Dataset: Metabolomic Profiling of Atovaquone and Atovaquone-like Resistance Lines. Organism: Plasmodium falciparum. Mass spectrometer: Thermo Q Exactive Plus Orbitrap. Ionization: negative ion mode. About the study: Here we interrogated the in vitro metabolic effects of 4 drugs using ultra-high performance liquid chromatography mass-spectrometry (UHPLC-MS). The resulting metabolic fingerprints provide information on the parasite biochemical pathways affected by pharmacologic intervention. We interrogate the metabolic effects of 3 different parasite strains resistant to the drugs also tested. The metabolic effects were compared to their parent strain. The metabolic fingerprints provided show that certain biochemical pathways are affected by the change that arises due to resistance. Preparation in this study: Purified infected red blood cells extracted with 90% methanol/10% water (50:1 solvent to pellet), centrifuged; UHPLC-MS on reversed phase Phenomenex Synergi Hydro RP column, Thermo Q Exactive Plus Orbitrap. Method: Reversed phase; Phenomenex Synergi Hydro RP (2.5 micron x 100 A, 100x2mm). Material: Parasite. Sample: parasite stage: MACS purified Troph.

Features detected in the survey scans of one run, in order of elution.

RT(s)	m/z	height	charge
893	328.250	1.6e5	1
893	125.061	1.1e5	-
894	389.556	5.1e5	2
894	196.025	3.5e5	1
894	479.179	1.5e5	1
894	498.087	1.5e5	-
894	802.102	1.1e5	-
894	137.024	3.5e5	-
894	468.224	2.5e5	1
894	240.124	2.0e5	1
894	523.168	1.3e5	-
894	487.964	1.1e5	-
895	202.109	3.2e5	-
895	290.198	2.2e5	1
895	381.559	1.2e5	2
895	258.208	1.1e5	-
895	594.910	1.1e5	-
895	503.960	6.9e5	1
895	402.011	4.6e5	1
895	168.103	2.9e5	1
895	230.176	2.2e5	1
895	261.135	1.6e5	-
895	197.082	1.1e5	-
896	142.124	2.6e5	-
896	240.485	2.5e5	-
896	203.093	2.4e5	-
896	289.010	2.0e5	-
896	200.129	1.7e5	-
896	117.056	1.2e5	-
896	161.082	1.1e5	-
897	354.984	3.6e5	1
897	266.153	2.7e5	-
897	362.603	2.4e5	2
897	272.223	1.2e5	-
897	278.116	1.2e5	-
897	131.944	1.1e5	-
897	115.004	9.7e4	-
897	308.916	9.5e4	-
897	268.150	9.1e4	-
897	129.056	4.9e5	-
897	305.045	3.8e5	1
897	396.994	3.5e5	-
897	354.975	3.2e5	-
897	337.035	2.1e5	-
897	353.030	1.7e5	-
897	399.323	1.5e5	1
897	388.541	9.3e4	-
898	116.929	6.0e5	-
898	154.051	3.5e5	-
898	399.920	1.7e5	-
898	731.942	1.2e5	-
898	294.962	1.0e5	-
898	288.938	9.9e4	-
898	574.875	9.4e4	-
899	747.937	4.9e5	1
899	258.099	3.7e5	1
899	534.197	2.9e5	1
899	264.874	1.4e5	-
900	362.920	7.1e5	-
900	118.992	3.7e5	-
900	547.733	3.4e5	2
900	140.072	3.1e5	-
900	314.234	2.7e5	1
900	278.967	2.4e5	-
900	283.926	2.0e5	-
900	232.119	1.8e5	-
900	553.897	1.0e5	-
900	163.061	4.0e5	-
900	143.071	3.5e5	-
900	716.126	1.5e5	-
900	982.085	1.5e5	1
900	205.072	1.5e5	-
900	377.885	9.7e4	-
901	595.276	7.2e5	1
901	241.280	7.0e5	-
901	796.871	4.8e5	1
901	395.102	4.6e5	1
901	176.936	3.9e5	-
901	184.986	3.4e5	-
901	115.076	3.3e5	-
901	585.076	2.8e5	-
901	290.948	2.6e5	-
901	818.853	2.2e5	-
901	571.079	1.7e5	-
901	136.964	1.4e5	-
901	264.339	1.4e5	-
901	287.937	1.4e5	-
901	142.087	1.3e5	-
901	688.332	1.1e5	1
901	324.919	1.0e5	-
901	583.823	9.8e4	-
901	230.103	9.6e4	-
901	191.020	5.8e5	1
901	362.929	2.9e5	-
901	363.143	2.7e5	1
901	732.121	1.7e5	1
901	202.072	1.6e5	-
901	137.061	1.3e5	-
901	132.923	1.2e5	-
901	148.964	1.2e5	-
901	616.005	1.0e5	-
901	660.063	9.1e4	-
902	563.094	4.5e5	1
902	349.890	1.5e5	-
902	638.031	1.3e5	-
902	250.121	1.2e5	-
902	213.964	2.7e5	-
902	603.262	2.6e5	1
902	153.103	2.5e5	-
902	179.472	1.6e5	-
902	483.223	1.6e5	-
902	264.914	1.4e5	-
902	264.897	1.3e5	-
902	471.224	1.2e5	-
903	387.130	5.6e5	1
903	163.061	5.5e5	-
903	175.061	4.3e5	1
903	169.087	2.1e5	-
903	181.014	1.9e5	-
903	397.060	1.4e5	-
903	213.077	1.1e5	-
903	325.126	1.1e5	-
903	284.223	1.0e5	-
903	196.134	9.4e4	-
904	654.904	2.2e5	-
904	264.906	1.4e5	-
904	542.297	5.7e5	1
904	400.413	1.1e5	-
905	264.997	3.3e5	-
905	934.135	3.2e5	1
905	344.136	2.6e5	-
905	770.903	2.5e5	-
905	299.138	2.4e5	-
905	364.877	2.3e5	-
905	539.118	1.8e5	2
905	787.943	1.6e5	-
905	878.073	1.3e5	-
905	308.978	1.3e5	-
905	240.977	6.2e5	-
905	129.092	3.5e5	-
905	264.909	2.6e5	-
905	409.559	1.3e5	2
905	288.975	1.1e5	-
905	803.086	1.1e5	-
905	392.930	1.1e5	-
906	966.930	2.8e5	1
906	580.929	2.0e5	-
906	429.086	1.1e5	-
906	371.538	3.1e5	-
906	157.051	2.6e5	-
907	469.208	2.5e5	1
907	375.062	1.7e5	-
908	400.945	5.3e5	1
908	303.192	3.4e5	-
908	158.922	3.4e5	-
908	361.133	2.2e5	1
908	286.166	2.1e5	-
908	199.061	1.6e5	-
908	164.035	1.5e5	-
908	513.447	1.4e5	-
908	442.017	3.7e5	1
908	508.976	1.6e5	-
908	418.955	1.4e5	-
908	279.148	1.3e5	-
908	442.093	1.1e5	-
908	595.894	9.4e4	-
909	401.562	2.2e5	2
909	784.150	1.8e5	1
909	199.969	1.2e5	-
909	262.122	9.7e4	-
910	158.923	4.0e5	-
910	336.102	1.0e5	-
910	272.161	1.7e5	-
910	505.871	1.4e5	-
911	238.892	2.8e5	-
911	200.093	1.8e5	-
912	252.491	6.3e5	-
912	238.072	1.9e5	1
912	520.930	9.1e4	-
913	450.152	1.1e5	-
913	778.460	9.4e4	-
913	184.098	4.2e5	1
913	603.956	3.4e5	1
913	524.961	3.4e5	-
913	401.016	2.7e5	1
913	195.150	2.3e5	1
913	987.978	1.4e5	1
913	357.276	1.1e5	-
913	138.092	9.2e4	-
914	287.198	1.6e5	-
915	517.178	9.7e4	-
916	282.148	2.2e5	1
916	265.140	1.4e5	-
916	528.237	1.4e5	2
916	532.443	1.4e5	2
916	502.964	9.1e4	-
917	174.113	6.9e5	1
917	252.091	1.5e5	-
917	160.935	1.1e5	-
917	590.927	1.1e5	-
